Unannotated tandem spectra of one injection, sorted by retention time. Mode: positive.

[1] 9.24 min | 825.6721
ProductMz|Rel. Int.
807.5655|1309
793.6304|2486
793.6075|10000
793.5735|1081
767.6991|1276
767.5818|4147
767.5407|957
631.5616|1157
626.5192|961
609.5645|1137
552.5076|1804
552.4668|2345
331.1861|838
303.1712|1002
197.0816|3097
195.0329|2090
184.0714|1978
59.0621|1799

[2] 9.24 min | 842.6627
ProductMz|Rel. Int.
842.6589|7930
825.6391|1235
793.6064|10000
784.5715|1920
329.1746|545
303.1572|501
275.1288|310
261.1118|357
249.1124|493
197.0816|1173
184.0725|567
149.1337|305

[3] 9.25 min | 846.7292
ProductMz|Rel. Int.
829.8278|426
829.6605|545
829.5969|3350
828.7144|300
811.8176|409
788.6138|2020
661.6063|1063
520.5095|327
518.4907|10000
500.4820|691
262.2519|2281
197.0814|421
195.0358|392
184.0722|850

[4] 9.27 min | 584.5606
ProductMz|Rel. Int.
584.5677|9370
566.0746|645
390.0697|2888
372.0576|6689
371.0568|2090
339.2841|500
311.2929|10000
283.2646|8008
196.0404|380
195.0351|4004
89.0578|384

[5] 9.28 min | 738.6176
ProductMz|Rel. Int.
738.6193|10000
721.6021|316
721.5747|250
721.5032|250
703.6831|197
703.5834|378
703.5652|428
623.4942|1981
597.4884|258
523.4644|213
494.4302|289
481.4110|177
475.8943|162
467.3952|161
465.4011|361
438.3708|195
313.2751|219
59.0630|546

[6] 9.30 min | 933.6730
ProductMz|Rel. Int.
933.6684|10000
916.7689|172
915.8611|86
915.7286|86
882.7693|168
854.6868|2776
796.6083|126
293.2148|113
59.0629|527

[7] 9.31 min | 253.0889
ProductMz|Rel. Int.
253.0894|1235
195.0364|10000
134.9803|627
116.9684|7109
88.9373|325
59.0635|4231

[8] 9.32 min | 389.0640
ProductMz|Rel. Int.
389.0662|690
371.0550|1792
195.0363|10000
152.9889|343
134.9800|482
116.9682|3281

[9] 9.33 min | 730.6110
ProductMz|Rel. Int.
730.6030|10000
713.6270|3030
713.5954|2544
708.1251|724
695.6241|2034
665.4086|1170
589.5670|881
439.3173|760
383.3530|710
369.3484|1220
311.2934|1121
259.2397|438
221.1214|674
219.2116|269
195.0371|253
181.0850|1003
166.0650|1152
81.0693|245

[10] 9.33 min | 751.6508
ProductMz|Rel. Int.
734.7806|3461
734.7290|2307
733.6105|3459
716.6929|2280
610.5181|3156
494.4259|946
388.2951|839
59.0633|10000

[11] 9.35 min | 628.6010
ProductMz|Rel. Int.
628.6063|10000
611.6070|1986
611.5862|284
610.5875|3403
593.5842|8657
371.1010|589
369.3607|515
369.3436|441
355.2789|577
341.3027|1626
313.2842|271
313.2707|271
278.2568|383
264.2687|622
262.2517|1337
97.1024|301
73.0458|262

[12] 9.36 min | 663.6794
ProductMz|Rel. Int.
663.6716|10000
646.6169|1016
645.6845|1827
645.6421|2031
607.3910|1969
551.3342|2158
495.2965|356
495.2650|1816
439.2014|670
59.0631|991

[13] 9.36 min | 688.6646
ProductMz|Rel. Int.
671.5965|10000
670.6879|5708
630.6002|5539
612.5922|9550
494.4739|2451
341.3408|2037
317.2996|2945
231.2224|838
231.2080|2515
189.1616|1138
163.1431|3168
121.1049|4852
109.0968|3454
59.0654|4025

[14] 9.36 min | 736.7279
ProductMz|Rel. Int.
736.7249|10000
719.5857|315
701.5701|454
678.6677|186
660.6589|387
521.4535|150
519.4391|309
493.4217|914
491.4142|331
465.3940|498
463.3753|323
439.3737|206
437.3589|136
435.3383|137
264.2702|147
257.2090|165
184.0715|161
59.0632|1136

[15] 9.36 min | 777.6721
ProductMz|Rel. Int.
760.7546|4906
660.6663|10000
578.5197|2406
393.3040|3086
392.2914|1761
386.2713|1747
385.2775|5017
264.2739|2168
264.2534|1084
59.0627|7855

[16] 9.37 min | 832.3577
ProductMz|Rel. Int.
832.3522|10000
773.5063|565
473.1819|442
415.0304|827
400.9897|203
355.0667|1658
343.1488|125
341.0097|250
325.1496|610
281.0406|567
269.1303|888
264.2835|660
251.1282|643
221.0862|906
184.0735|321
177.1104|1635
135.0615|775

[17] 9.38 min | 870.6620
ProductMz|Rel. Int.
853.6645|5349
853.4960|3312
821.6313|2763
793.6046|10000
788.5841|1146
779.5916|2343
747.5773|1628
729.5562|1057
711.5553|794
685.5999|831
601.5127|7731
355.1880|1159
253.1110|879
197.0806|1412
195.0640|918
189.1629|842
183.0626|733
175.1472|788

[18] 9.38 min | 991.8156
ProductMz|Rel. Int.
991.8118|10000
988.5895|179
932.7391|627
875.6531|72
820.6114|117
817.5981|163
808.7459|1310
797.7087|161
707.5395|319
648.4672|508
196.0404|341
195.0345|1274

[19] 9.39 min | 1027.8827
ProductMz|Rel. Int.
969.8305|10000
833.5735|327
184.0728|1310

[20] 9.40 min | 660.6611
ProductMz|Rel. Int.
660.6534|10000
642.6469|986
264.2675|2542
109.1049|406

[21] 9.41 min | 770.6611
ProductMz|Rel. Int.
770.6555|10000
753.6470|1416
753.6320|2688
735.6065|1538
735.4936|1119
705.4586|2738
655.5675|1056
629.5419|8743
627.5389|1420
429.0948|1068
425.3987|8842
385.2819|2226
372.0982|995
371.0961|1490
355.0619|874
311.2339|1364
293.2258|971
281.0543|1382

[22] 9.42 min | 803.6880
ProductMz|Rel. Int.
803.6767|10000
743.6149|416
743.4813|333
415.1926|187
195.0410|85
59.0622|915

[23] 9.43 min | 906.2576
ProductMz|Rel. Int.
906.2547|10000
889.2273|223
651.1425|121
577.1234|99
503.1063|308
489.0543|109
429.0875|2773
415.0346|190
400.9862|116
369.1204|90
359.0265|139
355.0699|1964
341.0176|673
299.0613|122
295.1023|226
281.0503|540
221.0840|493
207.0324|105

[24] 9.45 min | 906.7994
ProductMz|Rel. Int.
906.8003|10000
889.2326|89
520.5071|386
503.1033|117
429.0888|1161
415.0368|100
400.9865|80
359.0272|101
355.0702|1024
341.0184|427
299.0620|78
295.1046|87
281.0512|277
267.0020|81
264.2680|62
221.0839|269
207.0316|65
59.0637|456

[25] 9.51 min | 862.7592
ProductMz|Rel. Int.
862.7521|10000
845.8264|231
845.7191|1819
844.7584|847
827.8410|275
827.6941|229
780.5389|222
623.4918|238
591.5112|258
591.4955|393
589.4783|2091
575.4979|585
563.4738|302
551.5117|237
551.4849|573
549.4916|484
517.4020|253
264.2674|474

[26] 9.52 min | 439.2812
ProductMz|Rel. Int.
439.2843|10000
274.9703|1204
263.1324|589
251.1298|575
223.1168|271
217.0836|1070
197.0824|6079
189.0975|999
185.0535|494
182.0544|245
173.1438|717
161.1283|461
119.0907|594

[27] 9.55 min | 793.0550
ProductMz|Rel. Int.
775.7891|1295
757.7719|2880
757.7267|2558
651.5504|2968
651.5307|7588
248.1462|1464
184.0741|10000

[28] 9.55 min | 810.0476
ProductMz|Rel. Int.
578.5242|10000
577.5198|4164
521.4479|2373
197.0807|973
185.0736|1414
184.0734|5405

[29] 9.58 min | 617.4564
ProductMz|Rel. Int.
617.4554|10000
599.4674|160
599.4388|160
585.4267|403
561.3917|116
557.0813|154
490.3558|145
441.2870|206
243.0940|102
241.2021|152
237.1171|269
229.2024|248
201.1605|139
197.0813|2457
175.1441|130
173.1331|294
151.0726|161
121.1045|108

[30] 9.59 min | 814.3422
ProductMz|Rel. Int.
797.6330|1702
796.6288|7114
778.6178|1039
764.6036|394
714.5517|429
263.1281|490
251.1284|393
237.1127|839
231.1016|437
198.0849|2563
197.0815|10000
181.0857|380
177.1645|431
163.1485|419
149.1330|701
135.1171|488
123.1178|389
121.1024|397

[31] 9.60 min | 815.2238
ProductMz|Rel. Int.
798.6349|407
797.6315|8590
779.6191|1120
765.6052|487
715.5522|405
263.1279|332
238.1155|346
237.1126|764
199.0863|959
198.0845|3693
197.0814|10000
177.1641|410
163.1480|444
149.1326|573
135.1175|432
123.1174|366
121.1020|337
109.1020|365

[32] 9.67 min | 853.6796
ProductMz|Rel. Int.
853.6781|10000
795.6453|2959
794.6425|188
196.0978|133
59.0636|1334

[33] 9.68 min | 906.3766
ProductMz|Rel. Int.
906.3662|10000
888.7537|891
621.2341|1118
429.0869|4714
415.0327|609
355.0666|4750
341.0233|828
341.0006|276
325.1603|809
325.1395|2157
281.0568|877
221.0856|3398
177.1082|2643
135.0663|695
59.0640|690

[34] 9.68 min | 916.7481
ProductMz|Rel. Int.
916.7347|10000
899.7663|714
899.7263|732
856.5342|102
722.4989|150
645.5241|106
643.5266|212
621.4855|486
619.5029|208
619.4706|254
617.5071|1273
615.5036|254
603.5336|370
597.4832|1484
571.4732|147
337.2763|166
285.2137|106
267.2112|125

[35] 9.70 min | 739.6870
ProductMz|Rel. Int.
739.6813|10000
729.6273|1809
721.7191|1028
704.6969|1523
679.6456|748
679.6328|1247
598.4879|703
552.5193|225
510.4691|865
494.4118|851
81.0745|258
69.0775|159
59.0628|883

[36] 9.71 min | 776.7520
ProductMz|Rel. Int.
776.7416|3735
759.7999|853
759.7659|556
759.7310|909
758.7413|2004
758.5450|398
741.7455|562
635.5356|338
591.5361|301
520.5066|10000
502.4984|1043
392.2955|543
385.2693|839
365.3016|526
282.2811|663
264.2684|3120
252.2701|311

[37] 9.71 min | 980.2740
ProductMz|Rel. Int.
980.2727|10000
977.1304|148
963.2459|468
725.1583|87
503.1071|2021
429.0887|2339
415.0367|440
400.9834|86
369.1228|196
359.0301|164
355.0699|1630
341.0177|647
299.0623|340
295.1031|302
281.0516|1266
221.0849|623
207.0327|139
147.0664|86

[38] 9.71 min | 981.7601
ProductMz|Rel. Int.
981.7565|6594
964.2523|2525
504.1068|6816
503.1049|6716
430.0887|7541
429.0868|10000
416.0378|1785
415.0347|2045
356.0706|4934
355.0698|8461
342.0181|2382
341.0174|4810
299.0622|1873
295.1039|1218
282.0527|3506
281.0509|8176
222.0859|1215
221.0854|3956

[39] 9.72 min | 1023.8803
ProductMz|Rel. Int.
1023.8772|10000
767.6426|378
184.0737|1478
59.0635|208

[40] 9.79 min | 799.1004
ProductMz|Rel. Int.
799.1089|1434
605.0742|2874
542.4886|834
411.0464|10000
217.0180|6084

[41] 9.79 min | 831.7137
ProductMz|Rel. Int.
831.7134|10000
829.0407|138
829.0099|135
828.9637|162
816.6094|210
814.6906|97
773.7153|259
599.4930|110
517.4666|158
184.0714|158
59.0630|903

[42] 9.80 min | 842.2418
ProductMz|Rel. Int.
842.2362|4957
825.7136|1894
824.6817|2164
624.5072|1311
596.4700|3122
571.4625|1672
568.4489|2534
567.4384|1683
496.4419|10000
495.4448|7845
429.0929|2813
372.0982|1726
371.1046|4327
356.0696|1396
355.0705|3308
341.0145|2248
281.0503|1489
266.9984|1308

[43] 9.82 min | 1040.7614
ProductMz|Rel. Int.
1040.7673|10000
1005.9747|266
1005.7487|310
987.7478|278
876.6543|1122
846.6550|1075
804.6326|237
783.6873|260
695.5439|257
695.5002|2347
503.0970|271
355.0882|245
355.0675|412
281.0475|234
237.0885|286
195.0329|286
185.0783|443
184.0721|1211

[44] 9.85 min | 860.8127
ProductMz|Rel. Int.
860.8036|10000
843.8577|2532
843.8198|431
843.7460|431
825.8817|426
825.8437|1095
824.8296|567
807.8455|562
788.6306|555
782.5646|414
773.5084|550
675.5322|963
627.5259|124
551.4932|928
383.1294|387
195.0351|532
100.1101|148
59.0622|827

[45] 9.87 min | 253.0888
ProductMz|Rel. Int.
195.0374|10000
134.9794|532
116.9686|7563
114.9541|373
59.0636|3857

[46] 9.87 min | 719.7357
ProductMz|Rel. Int.
719.7394|10000
702.7115|2468
701.6718|488
684.6689|482
659.6266|710
604.5491|226
604.5333|1399
578.5120|720
463.4851|298
184.0832|312
155.1088|115
59.0633|2209

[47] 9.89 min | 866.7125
ProductMz|Rel. Int.
866.7175|10000
849.7011|685
808.6597|5571
808.5852|450
806.5804|236
623.5012|938
621.4895|301
599.4947|213
595.4689|203
593.5157|198
593.4536|851
577.5244|343
575.4981|232
551.5019|401
523.4678|527
521.4581|2421
313.2707|288
311.2412|330

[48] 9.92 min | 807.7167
ProductMz|Rel. Int.
807.7125|10000
789.7885|314
549.4797|171
547.4599|76
537.5017|56
536.4612|178
535.4728|281
534.4647|140
524.5225|56
508.4380|55
463.1197|52
264.2731|105
185.0754|302
184.0737|1260
59.0630|1085

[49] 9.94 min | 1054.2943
ProductMz|Rel. Int.
1054.2919|5566
1050.8978|477
1037.2681|2355
797.6760|986
796.6687|656
577.1235|1835
503.1060|5749
429.0883|6477
415.0363|1602
369.1225|989
355.0699|10000
341.0186|1966
299.0616|1188
295.1032|1341
281.0514|4165
221.0845|2778
185.0766|1036
184.0737|4677

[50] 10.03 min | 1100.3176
ProductMz|Rel. Int.
1100.3174|10000
1096.3622|474
1083.0449|736
1065.0736|175
1041.9246|574
1040.8303|1943
916.8394|3619
899.7086|215
817.6429|794
760.6075|296
758.5728|479
757.4787|222
685.4777|351
671.6292|232
634.5683|270
237.0851|2947
195.0366|677
59.0638|335

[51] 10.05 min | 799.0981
ProductMz|Rel. Int.
799.0975|1054
605.0692|1765
411.0470|10000
393.0335|374
217.0175|6328

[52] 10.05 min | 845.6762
ProductMz|Rel. Int.
828.7141|6517
810.7055|1870
602.5224|965
600.5029|6290
599.4962|2736
576.5084|5287
575.4984|2308
574.4886|9024
573.4839|4376
572.4722|6836
571.4684|2875
550.4875|4429
549.4907|3062
548.4719|10000
547.4698|5698
546.4520|2057
545.4575|1100
261.2194|1017

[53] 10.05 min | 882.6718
ProductMz|Rel. Int.
865.6979|9984
864.6920|769
847.6838|1175
833.6703|459
783.6161|544
263.1278|478
238.1159|452
237.1126|810
203.1797|388
199.0860|949
198.0847|4022
197.0813|10000
177.1634|471
163.1485|444
149.1328|719
135.1173|494
123.1175|403
121.1023|393

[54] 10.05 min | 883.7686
ProductMz|Rel. Int.
866.6994|10000
865.7024|689
848.6817|955
834.6649|451
784.6229|336
264.1304|345
238.1151|435
237.1121|642
199.0866|2020
198.0844|3987
197.0815|6798
177.1638|368
163.1478|408
150.1355|310
149.1316|645
135.1176|339
121.1020|306

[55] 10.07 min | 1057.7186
ProductMz|Rel. Int.
1057.7167|7222
975.7241|410
195.0361|10000
116.9679|532

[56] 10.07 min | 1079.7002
ProductMz|Rel. Int.
1079.6862|1108
885.6710|10000
184.0734|477

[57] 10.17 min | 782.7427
ProductMz|Rel. Int.
565.5169|586
551.5037|2061
537.4874|9025
523.4708|9290
509.4556|10000
495.4408|1610
184.0739|561

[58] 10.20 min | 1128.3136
ProductMz|Rel. Int.
1128.3092|10000
1124.6833|129
1111.2837|790
1095.2529|90
651.1407|159
577.1237|304
503.1064|889
429.0882|2268
415.0348|233
369.1219|249
359.0276|102
355.0697|1992
341.0179|407
299.0613|199
295.1029|335
281.0509|682
221.0844|573
207.0323|105

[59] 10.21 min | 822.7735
ProductMz|Rel. Int.
579.5208|926
578.5197|555
577.5074|7263
576.5037|5434
575.5049|1826
563.4995|489
553.5075|516
552.5040|704
551.4918|8479
550.4872|7231
549.4792|10000
548.4724|8141
547.4720|2685
525.4747|5742
524.4724|5477
523.4677|3299
522.4556|1466
521.4521|787

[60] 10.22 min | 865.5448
ProductMz|Rel. Int.
865.5504|10000
862.7819|446
807.6033|324
807.5580|1079
491.5254|126
491.5098|168
473.4760|83
185.0818|207
184.0733|206
59.0615|175

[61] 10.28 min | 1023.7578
ProductMz|Rel. Int.
1006.8085|819
1006.7708|390
941.7666|679
903.7574|591
877.7165|900
873.7496|545
829.7298|354
696.5125|973
695.5070|421
680.5602|321
678.5517|5394
677.5504|3949
676.5504|927
649.5134|313
367.3076|471
312.2427|478
195.0355|10000
116.9684|706

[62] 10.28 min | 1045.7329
ProductMz|Rel. Int.
1045.7339|4150
985.6284|311
968.6437|432
903.7452|983
878.7253|529
877.7144|352
851.7059|10000

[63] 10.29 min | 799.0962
ProductMz|Rel. Int.
799.1074|793
605.0778|2676
587.0682|405
553.5077|1042
552.5027|539
539.4954|1280
538.4865|1502
537.4880|308
525.4756|1731
524.4736|1664
523.4717|493
511.4634|440
510.4566|485
411.0463|10000
217.0176|5333

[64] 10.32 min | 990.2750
ProductMz|Rel. Int.
990.2833|10000
972.9818|1953
972.7903|1953
954.9471|2581
904.7595|3484
904.7238|1764
630.6036|1311
627.5348|2005
445.1235|1427
429.0909|2647
373.0999|672
371.0964|939
356.0674|1182
355.0688|5116
281.0498|1500
267.0011|2340
111.0984|660
59.0626|2675

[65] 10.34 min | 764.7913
ProductMz|Rel. Int.
764.7838|10000
747.7885|3340
746.7689|6309
729.7806|677
729.7575|508
728.7678|314
687.7039|211
687.6506|282
623.5010|6567
579.5391|598
535.4567|311
507.4309|327
493.4509|238
396.4191|646
184.0732|558

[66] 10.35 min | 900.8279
ProductMz|Rel. Int.
883.7612|7581
865.7510|810
627.5233|1455
626.5157|1302
625.5094|427
605.5388|1572
604.5358|1447
603.5234|10000
602.5205|8915
601.5105|9376
600.5048|6247
599.4978|2373
598.4883|472
577.5070|1038
576.5057|961
575.5013|488
554.5109|538
553.5068|621

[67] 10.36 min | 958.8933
ProductMz|Rel. Int.
630.6155|10000
612.6040|707
262.2524|1442

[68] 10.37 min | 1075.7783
ProductMz|Rel. Int.
1075.7800|10000
1031.6865|555
1028.8595|424
998.8017|402
927.7178|325
196.0412|306
195.0359|9702
116.9670|388

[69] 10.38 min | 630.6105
ProductMz|Rel. Int.
630.6137|10000
628.6312|262
612.6095|1080
600.6011|192
570.3452|187
368.3819|201
280.2695|547
264.2655|597
262.2526|4822
250.2602|269

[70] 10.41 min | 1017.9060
ProductMz|Rel. Int.
855.7295|538
853.7200|10000
59.0632|659

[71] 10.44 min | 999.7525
ProductMz|Rel. Int.
982.7947|1574
939.7577|366
921.7126|462
917.7609|369
879.7596|948
879.7050|612
853.7073|1664
698.5099|1632
654.5561|4049
653.5487|1389
652.5356|2781
651.5441|532
651.5148|932
195.0367|10000

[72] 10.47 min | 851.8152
ProductMz|Rel. Int.
834.7514|450
816.6502|361
580.5269|899
579.5245|1404
578.5107|9343
577.5085|10000
576.5038|5152
575.4993|1101
554.5094|3952
553.5070|5400
552.5021|3853
551.4960|1893
550.4884|765
59.0633|531

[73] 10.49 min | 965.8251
ProductMz|Rel. Int.
965.8210|10000
962.7523|53
962.6904|75
956.7600|205
948.7859|65
921.7426|84
921.7213|73
907.7676|111
905.7515|183
905.7134|85
883.7512|79
880.7402|1559
879.7251|50
59.0631|714

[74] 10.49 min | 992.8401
ProductMz|Rel. Int.
992.8415|10000
932.6683|68
907.7644|1024
907.7281|108
880.7624|176
879.7397|154
798.7824|325
673.5306|96
629.5541|56
629.5373|149
59.0636|416

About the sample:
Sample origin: Mus musculus
Run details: genotype: db/db diabetic; health: diabetic; method: positive ion mode; material: Kidney
Study: Metabolomics Workbench ST000667 - GNPS - Diabetic Microvascular Plasma/Tissue Comparison
Tags: Metabolomics Workbench, ST000667, MS analysis
Repository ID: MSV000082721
